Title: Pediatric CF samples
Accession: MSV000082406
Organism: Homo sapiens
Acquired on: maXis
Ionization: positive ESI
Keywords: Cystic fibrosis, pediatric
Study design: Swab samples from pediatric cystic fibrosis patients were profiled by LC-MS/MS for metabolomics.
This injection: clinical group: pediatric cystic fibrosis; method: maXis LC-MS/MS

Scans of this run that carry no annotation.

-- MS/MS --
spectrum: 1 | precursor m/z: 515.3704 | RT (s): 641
#	m/z	rel. int.
1	101.058	5
2	109.066	7
3	233.105	6
4	235.126	6
5	249.108	15
6	255.233	12
7	259.131	14
8	283.259	5
9	512.246	6
10	515.367	100

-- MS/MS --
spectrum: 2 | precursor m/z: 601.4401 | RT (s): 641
#	m/z	rel. int.
1	261.116	12
2	283.259	14
3	315.157	19
4	317.172	100
5	318.177	18
6	319.181	16
7	411.363	10
8	412.358	22
9	599.434	20
10	601.447	41

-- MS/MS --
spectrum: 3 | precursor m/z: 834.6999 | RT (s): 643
#	m/z	rel. int.
1	175.132	4
2	177.114	5
3	234.178	5
4	309.278	100
5	310.283	12
6	365.131	4
7	519.396	5
8	832.571	4
9	832.614	4
10	834.698	21

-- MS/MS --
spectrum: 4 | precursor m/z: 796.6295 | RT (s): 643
#	m/z	rel. int.
1	135.119	12
2	189.122	10
3	309.275	12
4	311.290	26
5	312.297	13
6	485.280	11
7	515.362	10
8	793.661	11
9	794.566	18
10	796.636	100

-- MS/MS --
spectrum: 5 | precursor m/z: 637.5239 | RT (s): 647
#	m/z	rel. int.
1	165.090	49
2	199.169	49
3	242.215	37
4	323.155	31
5	325.203	49
6	359.209	27
7	423.363	37
8	634.415	27
9	635.406	27
10	635.490	100

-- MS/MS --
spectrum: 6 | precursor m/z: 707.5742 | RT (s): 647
#	m/z	rel. int.
1	233.073	5
2	267.269	5
3	311.287	17
4	365.135	100
5	366.141	23
6	421.275	7
7	704.524	6
8	705.495	12
9	705.557	24
10	707.577	89

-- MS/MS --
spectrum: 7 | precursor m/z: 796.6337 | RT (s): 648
#	m/z	rel. int.
1	133.100	10
2	217.104	10
3	227.200	9
4	309.283	11
5	310.273	12
6	311.291	13
7	459.268	7
8	794.505	8
9	794.616	12
10	796.633	100

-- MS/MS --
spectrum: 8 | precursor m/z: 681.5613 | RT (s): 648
#	m/z	rel. int.
1	283.263	6
2	284.260	5
3	337.103	48
4	338.108	8
5	365.134	100
6	366.138	22
7	367.138	5
8	401.230	10
9	679.491	7
10	681.562	98

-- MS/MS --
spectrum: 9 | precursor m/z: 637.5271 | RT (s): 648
#	m/z	rel. int.
1	183.098	10
2	199.141	6
3	199.166	6
4	291.163	6
5	293.175	6
6	337.102	7
7	571.428	9
8	635.453	11
9	635.501	11
10	637.534	100

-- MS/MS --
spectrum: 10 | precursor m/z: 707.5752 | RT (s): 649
#	m/z	rel. int.
1	123.112	5
2	293.172	4
3	311.292	18
4	365.134	100
5	366.139	18
6	704.501	4
7	704.540	4
8	705.498	12
9	705.542	9
10	707.575	59

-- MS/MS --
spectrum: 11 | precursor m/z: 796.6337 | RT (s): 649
#	m/z	rel. int.
1	133.099	9
2	159.121	13
3	207.139	12
4	277.142	11
5	310.273	11
6	367.355	11
7	781.621	10
8	793.560	13
9	793.632	8
10	796.632	100

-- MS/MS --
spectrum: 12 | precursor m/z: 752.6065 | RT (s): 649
#	m/z	rel. int.
1	207.141	12
2	310.280	12
3	311.284	33
4	312.299	17
5	411.363	20
6	685.506	15
7	749.579	14
8	750.488	12
9	750.597	15
10	752.606	100

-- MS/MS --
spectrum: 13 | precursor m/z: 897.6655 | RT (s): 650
#	m/z	rel. int.
1	117.090	46
2	175.134	87
3	215.145	21
4	215.160	26
5	233.172	83
6	234.175	28
7	894.712	44
8	895.673	30
9	895.725	33
10	897.670	100

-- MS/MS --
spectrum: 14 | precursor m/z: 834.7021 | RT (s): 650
#	m/z	rel. int.
1	227.167	7
2	309.277	100
3	310.281	35
4	634.577	6
5	764.565	31
6	765.577	14
7	766.576	7
8	831.591	11
9	832.622	7
10	834.707	16

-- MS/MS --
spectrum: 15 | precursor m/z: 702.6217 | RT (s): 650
#	m/z	rel. int.
1	264.267	25
2	282.278	11
3	309.277	100
4	310.284	26
5	311.291	22
6	365.133	12
7	387.241	11
8	417.224	42
9	699.477	19
10	700.496	12

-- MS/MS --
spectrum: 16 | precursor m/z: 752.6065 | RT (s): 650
#	m/z	rel. int.
1	147.117	9
2	151.115	8
3	311.295	15
4	312.288	8
5	465.329	7
6	466.328	7
7	749.538	14
8	749.602	14
9	750.542	9
10	752.609	100

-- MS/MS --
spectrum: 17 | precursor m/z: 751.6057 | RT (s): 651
#	m/z	rel. int.
1	309.278	7
2	310.276	6
3	311.297	10
4	312.297	6
5	465.329	4
6	747.597	5
7	748.589	6
8	749.529	9
9	749.602	11
10	751.606	100

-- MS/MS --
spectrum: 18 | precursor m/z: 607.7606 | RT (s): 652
#	m/z	rel. int.
1	233.175	55
2	337.103	36
3	387.236	30
4	389.252	55
5	447.285	32
6	505.331	63
7	525.858	39
8	563.366	32
9	605.434	67
10	605.484	100

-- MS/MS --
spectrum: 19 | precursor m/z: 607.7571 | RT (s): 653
#	m/z	rel. int.
1	117.091	79
2	233.173	76
3	291.221	37
4	389.248	44
5	445.283	39
6	447.292	92
7	505.331	100
8	563.379	65
9	604.450	92
10	605.443	79

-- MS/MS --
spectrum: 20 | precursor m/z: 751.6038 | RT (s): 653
#	m/z	rel. int.
1	309.276	28
2	310.280	12
3	311.292	23
4	312.299	9
5	327.210	6
6	365.133	6
7	748.588	11
8	749.519	10
9	749.592	7
10	751.606	100

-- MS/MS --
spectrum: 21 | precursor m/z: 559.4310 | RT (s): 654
#	m/z	rel. int.
1	261.142	10
2	262.146	3
3	273.142	2
4	275.160	100
5	276.164	10
6	277.168	2
7	411.365	2
8	557.418	5
9	559.433	17

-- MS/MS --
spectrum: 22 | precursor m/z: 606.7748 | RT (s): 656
#	m/z	rel. int.
1	175.133	82
2	211.094	52
3	215.144	59
4	319.182	69
5	331.205	52
6	389.248	79
7	447.291	80
8	505.337	87
9	603.454	100
10	604.458	63

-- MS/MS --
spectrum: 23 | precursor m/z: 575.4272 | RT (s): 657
#	m/z	rel. int.
1	109.103	5
2	251.123	6
3	261.104	7
4	311.289	8
5	319.217	6
6	337.102	9
7	365.139	7
8	573.436	11
9	573.488	7
10	575.427	100

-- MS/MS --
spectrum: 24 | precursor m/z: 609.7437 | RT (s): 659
#	m/z	rel. int.
1	175.130	39
2	186.121	24
3	233.171	27
4	313.197	22
5	389.249	31
6	409.261	23
7	447.295	53
8	563.375	24
9	607.464	42
10	609.742	100

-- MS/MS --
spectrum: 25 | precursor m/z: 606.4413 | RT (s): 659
#	m/z	rel. int.
1	175.129	23
2	186.124	30
3	233.173	31
4	319.186	78
5	389.253	33
6	447.292	44
7	505.331	42
8	563.372	36
9	603.455	100
10	604.465	53

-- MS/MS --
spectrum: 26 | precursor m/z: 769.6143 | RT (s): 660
#	m/z	rel. int.
1	251.165	7
2	283.227	6
3	283.262	34
4	284.265	22
5	285.265	8
6	765.564	20
7	765.667	8
8	766.574	16
9	767.599	38
10	769.616	100

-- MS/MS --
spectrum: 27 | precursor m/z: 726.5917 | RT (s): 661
#	m/z	rel. int.
1	380.249	5
2	389.251	6
3	409.765	7
4	447.285	9
5	505.325	5
6	621.421	9
7	680.464	6
8	723.575	28
9	724.570	31
10	726.591	100

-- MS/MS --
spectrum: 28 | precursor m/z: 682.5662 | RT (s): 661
#	m/z	rel. int.
1	337.104	36
2	338.110	11
3	365.136	74
4	366.139	33
5	367.142	8
6	401.230	11
7	402.238	7
8	679.552	19
9	680.555	19
10	682.565	100

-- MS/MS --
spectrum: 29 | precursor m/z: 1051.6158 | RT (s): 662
#	m/z	rel. int.
1	155.104	5
2	231.211	6
3	527.091	4
4	579.322	5
5	640.231	5
6	640.464	5
7	697.293	5
8	1049.594	12
9	1049.662	7
10	1051.621	100

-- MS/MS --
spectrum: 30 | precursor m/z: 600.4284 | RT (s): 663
#	m/z	rel. int.
1	261.182	49
2	279.200	34
3	317.174	22
4	319.185	100
5	411.361	48
6	412.366	40
7	443.351	91
8	444.353	41
9	485.359	21
10	600.436	38

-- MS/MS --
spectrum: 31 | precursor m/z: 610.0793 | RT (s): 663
#	m/z	rel. int.
1	117.091	54
2	389.253	40
3	409.264	47
4	411.361	42
5	447.295	59
6	505.341	66
7	563.370	39
8	607.483	100
9	608.480	83
10	610.075	99

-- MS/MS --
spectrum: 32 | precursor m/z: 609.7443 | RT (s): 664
#	m/z	rel. int.
1	228.204	18
2	291.218	19
3	313.206	20
4	389.250	63
5	445.277	16
6	447.298	19
7	505.332	45
8	607.464	54
9	607.520	25
10	609.745	100

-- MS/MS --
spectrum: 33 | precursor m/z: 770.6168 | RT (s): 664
#	m/z	rel. int.
1	149.093	5
2	203.181	6
3	235.138	5
4	260.234	6
5	283.261	9
6	284.266	5
7	389.247	5
8	767.591	27
9	768.611	32
10	770.620	100

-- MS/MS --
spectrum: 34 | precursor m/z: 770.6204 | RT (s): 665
#	m/z	rel. int.
1	217.158	5
2	283.254	7
3	285.265	6
4	365.134	6
5	411.365	8
6	767.526	9
7	767.605	22
8	768.543	6
9	768.605	27
10	770.613	100

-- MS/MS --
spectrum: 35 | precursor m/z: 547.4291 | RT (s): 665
#	m/z	rel. int.
1	159.117	10
2	223.127	12
3	233.113	30
4	234.119	9
5	235.128	100
6	236.131	21
7	337.100	10
8	338.108	11
9	544.360	12
10	545.418	19

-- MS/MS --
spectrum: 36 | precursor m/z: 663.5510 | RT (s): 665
#	m/z	rel. int.
1	167.045	6
2	311.291	35
3	325.197	7
4	348.216	5
5	377.225	7
6	629.451	5
7	660.482	6
8	660.518	6
9	661.489	27
10	663.550	100

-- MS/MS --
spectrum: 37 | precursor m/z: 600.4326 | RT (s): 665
#	m/z	rel. int.
1	151.110	19
2	243.171	8
3	261.184	14
4	279.199	20
5	297.277	10
6	319.187	100
7	365.133	12
8	411.360	26
9	443.346	24
10	444.354	11

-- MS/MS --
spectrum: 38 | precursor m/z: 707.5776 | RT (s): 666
#	m/z	rel. int.
1	227.199	33
2	228.206	6
3	309.275	8
4	310.282	8
5	311.290	20
6	312.297	7
7	365.134	69
8	366.138	17
9	705.521	6
10	707.576	100

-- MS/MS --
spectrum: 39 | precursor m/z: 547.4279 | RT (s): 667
#	m/z	rel. int.
1	233.111	12
2	235.129	100
3	236.131	28
4	261.145	13
5	265.142	13
6	289.180	12
7	437.367	36
8	545.410	24
9	545.439	21
10	547.427	56

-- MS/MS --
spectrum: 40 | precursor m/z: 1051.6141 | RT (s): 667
#	m/z	rel. int.
1	93.070	6
2	177.119	7
3	453.033	10
4	509.044	5
5	509.089	7
6	818.654	5
7	1047.751	5
8	1049.611	18
9	1049.791	8
10	1051.615	100

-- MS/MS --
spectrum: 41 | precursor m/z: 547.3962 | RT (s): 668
#	m/z	rel. int.
1	199.169	9
2	233.115	11
3	235.130	100
4	236.134	15
5	243.157	14
6	263.164	10
7	337.105	7
8	409.329	10
9	545.424	21
10	547.395	35

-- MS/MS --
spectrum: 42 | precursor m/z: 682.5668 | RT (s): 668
#	m/z	rel. int.
1	283.259	7
2	337.101	51
3	338.111	18
4	365.134	88
5	366.141	25
6	367.139	8
7	401.225	16
8	679.553	34
9	680.548	29
10	682.566	100

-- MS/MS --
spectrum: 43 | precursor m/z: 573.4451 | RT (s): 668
#	m/z	rel. int.
1	261.146	100
2	262.147	27
3	289.169	6
4	305.353	6
5	311.288	6
6	337.104	13
7	365.128	6
8	411.367	14
9	571.435	11
10	573.448	50

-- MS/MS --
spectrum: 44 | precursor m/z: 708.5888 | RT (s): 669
#	m/z	rel. int.
1	109.100	4
2	227.199	40
3	228.202	8
4	309.277	4
5	311.290	9
6	365.136	100
7	366.138	33
8	367.143	4
9	705.551	6
10	708.582	51

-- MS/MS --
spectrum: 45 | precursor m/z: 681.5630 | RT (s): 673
#	m/z	rel. int.
1	283.262	5
2	284.266	6
3	285.268	3
4	337.105	19
5	365.135	35
6	366.139	13
7	367.141	3
8	401.235	3
9	679.546	15
10	681.563	100

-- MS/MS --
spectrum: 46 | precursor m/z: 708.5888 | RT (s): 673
#	m/z	rel. int.
1	177.112	6
2	227.201	82
3	228.206	10
4	311.296	14
5	359.220	7
6	365.134	100
7	366.140	36
8	367.132	7
9	706.534	9
10	708.581	90

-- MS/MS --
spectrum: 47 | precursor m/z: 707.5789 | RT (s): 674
#	m/z	rel. int.
1	227.199	40
2	309.281	6
3	310.279	7
4	311.293	21
5	312.298	4
6	365.132	51
7	365.340	4
8	366.139	13
9	705.526	6
10	707.578	100

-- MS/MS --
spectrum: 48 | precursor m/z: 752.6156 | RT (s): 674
#	m/z	rel. int.
1	133.089	8
2	227.200	100
3	228.202	13
4	239.180	5
5	311.289	7
6	312.294	5
7	748.570	10
8	749.570	38
9	750.567	13
10	752.606	66

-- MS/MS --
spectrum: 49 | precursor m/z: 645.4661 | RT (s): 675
#	m/z	rel. int.
1	195.099	7
2	229.158	7
3	233.071	12
4	333.165	11
5	361.231	7
6	363.263	10
7	387.246	10
8	389.223	8
9	643.474	18
10	645.464	100

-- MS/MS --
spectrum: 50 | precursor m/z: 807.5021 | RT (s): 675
#	m/z	rel. int.
1	117.090	10
2	283.262	96
3	309.282	14
4	323.244	10
5	337.104	27
6	338.110	11
7	493.385	100
8	494.390	31
9	495.383	11
10	805.608	13

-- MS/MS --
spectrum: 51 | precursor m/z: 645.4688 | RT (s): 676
#	m/z	rel. int.
1	233.078	7
2	283.265	7
3	333.162	20
4	333.205	4
5	339.329	4
6	359.218	6
7	360.181	5
8	363.264	5
9	643.490	17
10	645.468	100

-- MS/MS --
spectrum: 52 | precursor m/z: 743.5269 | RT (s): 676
#	m/z	rel. int.
1	117.091	12
2	157.120	8
3	175.130	21
4	233.173	11
5	309.276	100
6	505.336	9
7	621.410	11
8	679.459	16
9	741.549	22
10	741.591	18

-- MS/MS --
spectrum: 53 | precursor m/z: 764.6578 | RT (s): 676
#	m/z	rel. int.
1	133.089	13
2	151.108	7
3	283.261	100
4	284.265	20
5	307.268	12
6	323.258	11
7	430.302	8
8	761.589	10
9	762.573	8
10	764.662	11

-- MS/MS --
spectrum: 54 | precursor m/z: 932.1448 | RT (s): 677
#	m/z	rel. int.
1	157.123	23
2	175.133	26
3	186.121	26
4	215.146	25
5	244.162	22
6	273.184	23
7	929.166	39
8	929.666	89
9	930.162	24
10	932.144	100

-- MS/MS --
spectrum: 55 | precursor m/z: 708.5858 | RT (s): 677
#	m/z	rel. int.
1	227.200	60
2	228.205	9
3	309.272	4
4	311.288	11
5	312.300	13
6	365.134	100
7	366.140	20
8	705.511	5
9	706.535	5
10	708.585	88

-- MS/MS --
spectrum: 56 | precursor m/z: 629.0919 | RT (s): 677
#	m/z	rel. int.
1	233.172	14
2	283.263	100
3	307.262	18
4	323.254	14
5	467.310	18
6	563.372	14
7	621.420	20
8	626.501	18
9	627.455	14
10	629.092	53

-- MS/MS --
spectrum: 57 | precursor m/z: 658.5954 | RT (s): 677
#	m/z	rel. int.
1	249.111	8
2	283.267	10
3	309.277	100
4	310.282	32
5	311.295	18
6	320.166	6
7	344.189	6
8	345.202	6
9	655.513	11
10	656.511	13

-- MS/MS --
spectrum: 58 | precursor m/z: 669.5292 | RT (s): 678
#	m/z	rel. int.
1	228.201	11
2	323.257	22
3	343.217	18
4	385.197	13
5	401.231	16
6	599.475	18
7	666.567	29
8	667.502	23
9	667.589	14
10	669.527	100

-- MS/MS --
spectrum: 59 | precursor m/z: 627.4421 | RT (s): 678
#	m/z	rel. int.
1	117.089	50
2	175.131	40
3	233.174	50
4	323.256	26
5	389.251	27
6	447.293	65
7	505.333	51
8	563.376	57
9	621.415	31
10	625.497	100

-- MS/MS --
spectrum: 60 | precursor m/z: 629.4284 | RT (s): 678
#	m/z	rel. int.
1	117.091	12
2	283.262	100
3	284.264	16
4	307.266	11
5	389.253	15
6	447.291	13
7	563.374	16
8	621.420	18
9	627.459	15
10	629.433	23

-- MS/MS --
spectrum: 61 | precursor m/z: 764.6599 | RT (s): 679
#	m/z	rel. int.
1	215.138	12
2	279.154	13
3	283.260	100
4	284.265	40
5	309.278	14
6	427.278	13
7	761.557	23
8	762.559	29
9	762.611	12
10	764.660	24

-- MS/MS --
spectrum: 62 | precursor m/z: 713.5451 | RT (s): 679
#	m/z	rel. int.
1	227.198	15
2	228.204	12
3	305.108	5
4	323.256	10
5	709.588	18
6	710.596	14
7	711.519	12
8	711.583	6
9	711.612	6
10	713.552	100

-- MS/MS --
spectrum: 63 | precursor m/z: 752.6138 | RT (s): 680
#	m/z	rel. int.
1	111.031	10
2	227.200	100
3	228.201	13
4	311.292	26
5	312.305	14
6	411.369	12
7	748.584	10
8	749.570	18
9	750.592	18
10	752.607	100

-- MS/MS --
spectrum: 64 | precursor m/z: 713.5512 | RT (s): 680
#	m/z	rel. int.
1	228.204	11
2	323.257	17
3	401.230	18
4	431.271	12
5	709.601	19
6	710.588	19
7	711.497	12
8	711.540	14
9	711.612	26
10	713.547	100

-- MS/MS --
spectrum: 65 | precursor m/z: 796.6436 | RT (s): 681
#	m/z	rel. int.
1	117.092	25
2	199.147	19
3	227.198	100
4	309.275	20
5	443.356	23
6	513.352	21
7	793.609	33
8	793.662	25
9	794.550	23
10	796.644	33

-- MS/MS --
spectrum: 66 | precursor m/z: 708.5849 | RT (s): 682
#	m/z	rel. int.
1	149.129	5
2	227.199	57
3	228.204	12
4	311.291	5
5	365.135	89
6	366.138	17
7	401.228	4
8	705.499	4
9	705.624	4
10	708.581	100

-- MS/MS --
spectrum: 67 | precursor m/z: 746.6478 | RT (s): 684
#	m/z	rel. int.
1	309.276	100
2	310.282	22
3	311.291	10
4	397.383	5
5	438.286	7
6	447.291	6
7	496.336	4
8	743.533	6
9	744.531	4
10	744.843	25

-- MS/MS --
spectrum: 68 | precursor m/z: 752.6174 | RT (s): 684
#	m/z	rel. int.
1	227.200	100
2	228.205	9
3	269.245	7
4	311.290	9
5	749.530	8
6	749.580	15
7	749.628	10
8	750.565	9
9	750.625	13
10	752.607	91

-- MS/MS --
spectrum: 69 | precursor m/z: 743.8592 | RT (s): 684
#	m/z	rel. int.
1	117.089	19
2	157.122	25
3	175.132	22
4	186.128	15
5	233.176	30
6	309.276	100
7	447.294	24
8	505.333	19
9	679.463	16
10	741.550	22

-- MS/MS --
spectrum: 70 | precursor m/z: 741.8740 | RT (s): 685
#	m/z	rel. int.
1	117.090	100
2	175.132	47
3	233.174	76
4	309.281	40
5	438.285	30
6	447.292	46
7	467.309	34
8	679.461	47
9	737.513	42
10	739.587	61

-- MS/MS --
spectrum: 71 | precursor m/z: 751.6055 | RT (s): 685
#	m/z	rel. int.
1	227.200	35
2	228.199	8
3	309.280	12
4	310.283	13
5	311.296	15
6	312.293	8
7	446.294	5
8	748.626	5
9	749.552	11
10	751.605	100

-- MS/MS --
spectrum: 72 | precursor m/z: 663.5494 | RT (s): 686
#	m/z	rel. int.
1	227.200	44
2	228.204	6
3	310.291	3
4	311.291	14
5	365.136	3
6	383.219	3
7	599.457	4
8	660.485	2
9	661.484	5
10	663.551	100

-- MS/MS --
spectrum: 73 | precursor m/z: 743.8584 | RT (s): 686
#	m/z	rel. int.
1	157.121	33
2	175.132	35
3	233.174	34
4	309.278	100
5	389.251	19
6	447.293	23
7	563.370	19
8	679.456	29
9	737.499	19
10	741.568	34

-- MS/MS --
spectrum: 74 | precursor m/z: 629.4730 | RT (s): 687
#	m/z	rel. int.
1	283.262	100
2	317.173	72
3	389.251	19
4	447.293	16
5	505.329	14
6	563.369	20
7	621.418	20
8	626.496	10
9	627.455	12
10	629.468	23

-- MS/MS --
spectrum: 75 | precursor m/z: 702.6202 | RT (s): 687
#	m/z	rel. int.
1	309.276	100
2	310.281	22
3	311.290	20
4	365.137	8
5	419.239	2
6	699.556	3

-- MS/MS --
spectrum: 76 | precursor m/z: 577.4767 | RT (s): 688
#	m/z	rel. int.
1	165.092	10
2	183.096	14
3	227.201	80
4	228.204	12
5	319.224	29
6	321.239	26
7	337.103	13
8	366.132	11
9	575.465	65
10	577.480	100

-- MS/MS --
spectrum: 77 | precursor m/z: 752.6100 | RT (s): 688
#	m/z	rel. int.
1	141.089	12
2	167.107	6
3	227.201	19
4	310.281	6
5	467.231	6
6	469.252	6
7	749.572	6
8	750.576	9
9	750.822	6
10	752.605	100

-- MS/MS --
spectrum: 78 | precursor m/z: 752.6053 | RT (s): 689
#	m/z	rel. int.
1	207.142	6
2	227.202	9
3	309.283	7
4	310.281	6
5	331.210	7
6	357.285	7
7	377.247	7
8	441.297	7
9	467.283	6
10	752.606	100

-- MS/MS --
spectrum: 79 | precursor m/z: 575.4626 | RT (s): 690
#	m/z	rel. int.
1	205.119	13
2	227.198	89
3	233.115	10
4	261.144	11
5	319.223	63
6	320.223	18
7	337.103	18
8	365.137	15
9	573.431	14
10	575.461	100

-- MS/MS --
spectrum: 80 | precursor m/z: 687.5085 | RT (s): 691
#	m/z	rel. int.
1	141.095	3
2	207.098	3
3	401.229	100
4	401.297	4
5	402.229	23
6	403.240	9
7	623.465	3
8	684.566	4
9	685.501	83
10	687.510	18

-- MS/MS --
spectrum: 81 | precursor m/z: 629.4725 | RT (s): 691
#	m/z	rel. int.
1	283.262	100
2	284.267	7
3	317.171	92
4	318.176	21
5	345.202	5
6	389.248	5
7	409.263	5
8	626.503	12
9	627.504	6
10	629.468	17

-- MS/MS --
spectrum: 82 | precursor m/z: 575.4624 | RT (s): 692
#	m/z	rel. int.
1	107.087	14
2	227.201	100
3	228.203	26
4	261.112	14
5	261.152	18
6	291.192	27
7	311.288	16
8	319.224	33
9	337.103	19
10	575.461	74

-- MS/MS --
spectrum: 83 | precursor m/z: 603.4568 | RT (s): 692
#	m/z	rel. int.
1	261.106	7
2	317.169	6
3	319.188	100
4	319.225	13
5	320.189	19
6	321.206	6
7	365.134	7
8	601.435	18
9	601.477	33
10	603.461	30

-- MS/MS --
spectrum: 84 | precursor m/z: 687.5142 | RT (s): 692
#	m/z	rel. int.
1	249.112	7
2	283.260	7
3	401.227	100
4	402.231	32
5	403.246	10
6	625.471	5
7	684.486	5
8	684.561	6
9	685.502	68
10	687.509	24

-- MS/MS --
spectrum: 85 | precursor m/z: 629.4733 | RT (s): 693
#	m/z	rel. int.
1	283.262	100
2	284.265	4
3	317.172	91
4	318.177	15
5	319.175	3
6	345.204	6
7	621.415	5
8	626.501	8
9	627.451	5
10	629.472	13

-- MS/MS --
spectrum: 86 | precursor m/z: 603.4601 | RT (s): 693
#	m/z	rel. int.
1	261.161	5
2	305.171	5
3	318.181	5
4	319.185	100
5	319.227	11
6	320.193	12
7	344.219	4
8	365.136	9
9	601.464	14
10	603.458	43

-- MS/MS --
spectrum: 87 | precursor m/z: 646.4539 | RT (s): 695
#	m/z	rel. int.
1	115.081	45
2	117.091	36
3	175.129	59
4	337.102	100
5	363.269	37
6	447.288	89
7	505.340	60
8	563.370	46
9	643.464	80
10	644.481	50

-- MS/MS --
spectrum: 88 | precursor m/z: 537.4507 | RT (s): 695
#	m/z	rel. int.
1	162.137	9
2	166.917	7
3	225.105	8
4	228.205	15
5	282.279	9
6	283.284	8
7	333.083	7
8	534.450	18
9	535.421	8
10	537.447	100

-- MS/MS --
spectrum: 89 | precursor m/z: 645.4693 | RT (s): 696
#	m/z	rel. int.
1	117.090	27
2	157.121	27
3	233.173	23
4	339.328	20
5	389.249	20
6	447.289	24
7	563.365	19
8	621.414	22
9	643.484	63
10	645.475	100

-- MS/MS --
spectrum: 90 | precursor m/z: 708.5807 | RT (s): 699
#	m/z	rel. int.
1	151.113	4
2	227.200	12
3	311.293	6
4	365.135	100
5	366.139	22
6	399.216	4
7	413.278	4
8	705.547	5
9	706.530	6
10	708.579	49

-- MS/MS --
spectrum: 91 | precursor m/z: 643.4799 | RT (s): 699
#	m/z	rel. int.
1	157.129	27
2	175.133	100
3	233.174	67
4	389.252	50
5	445.272	26
6	447.290	36
7	505.336	41
8	621.423	30
9	640.541	48
10	643.482	86

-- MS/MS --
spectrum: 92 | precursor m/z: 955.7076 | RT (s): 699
#	m/z	rel. int.
1	117.090	48
2	159.139	39
3	175.133	47
4	233.173	42
5	360.245	29
6	679.462	32
7	790.591	28
8	953.665	30
9	953.741	55
10	955.701	100

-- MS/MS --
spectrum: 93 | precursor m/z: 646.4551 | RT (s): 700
#	m/z	rel. int.
1	115.076	54
2	117.093	64
3	233.173	74
4	337.103	88
5	447.291	74
6	467.306	53
7	505.333	100
8	563.371	56
9	621.413	56
10	643.476	65

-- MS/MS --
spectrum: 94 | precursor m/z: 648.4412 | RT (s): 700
#	m/z	rel. int.
1	117.092	4
2	337.103	100
3	338.105	15
4	505.338	6
5	506.338	4
6	563.374	4
7	621.410	4
8	645.459	5
9	645.497	5
10	648.435	17

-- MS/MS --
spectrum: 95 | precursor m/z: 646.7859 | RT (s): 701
#	m/z	rel. int.
1	108.087	16
2	117.092	16
3	175.132	20
4	233.172	22
5	337.101	100
6	389.250	29
7	447.293	40
8	505.337	38
9	564.379	16
10	621.417	29

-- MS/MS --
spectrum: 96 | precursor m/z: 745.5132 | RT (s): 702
#	m/z	rel. int.
1	117.090	51
2	157.120	55
3	233.174	82
4	409.260	48
5	438.291	44
6	447.291	44
7	505.330	61
8	676.586	49
9	679.451	51
10	745.509	100

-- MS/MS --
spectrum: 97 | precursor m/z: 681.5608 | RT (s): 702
#	m/z	rel. int.
1	283.263	4
2	284.266	5
3	337.102	28
4	338.104	7
5	361.234	5
6	365.135	70
7	366.136	16
8	401.231	6
9	679.544	5
10	681.563	100

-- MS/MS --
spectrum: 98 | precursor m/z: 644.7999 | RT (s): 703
#	m/z	rel. int.
1	117.092	36
2	175.132	100
3	186.121	43
4	233.175	90
5	273.187	35
6	389.249	77
7	447.286	70
8	505.335	54
9	563.373	84
10	621.414	42

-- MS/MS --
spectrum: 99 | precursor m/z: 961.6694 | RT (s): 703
#	m/z	rel. int.
1	117.090	44
2	157.121	29
3	447.291	40
4	563.370	37
5	795.538	42
6	958.189	45
7	958.684	100
8	959.178	57
9	959.688	56
10	961.668	98

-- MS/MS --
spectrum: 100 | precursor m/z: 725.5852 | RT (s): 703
#	m/z	rel. int.
1	149.098	10
2	249.150	14
3	365.136	11
4	377.229	11
5	378.225	11
6	397.387	11
7	411.365	12
8	443.269	11
9	723.574	42
10	725.584	100
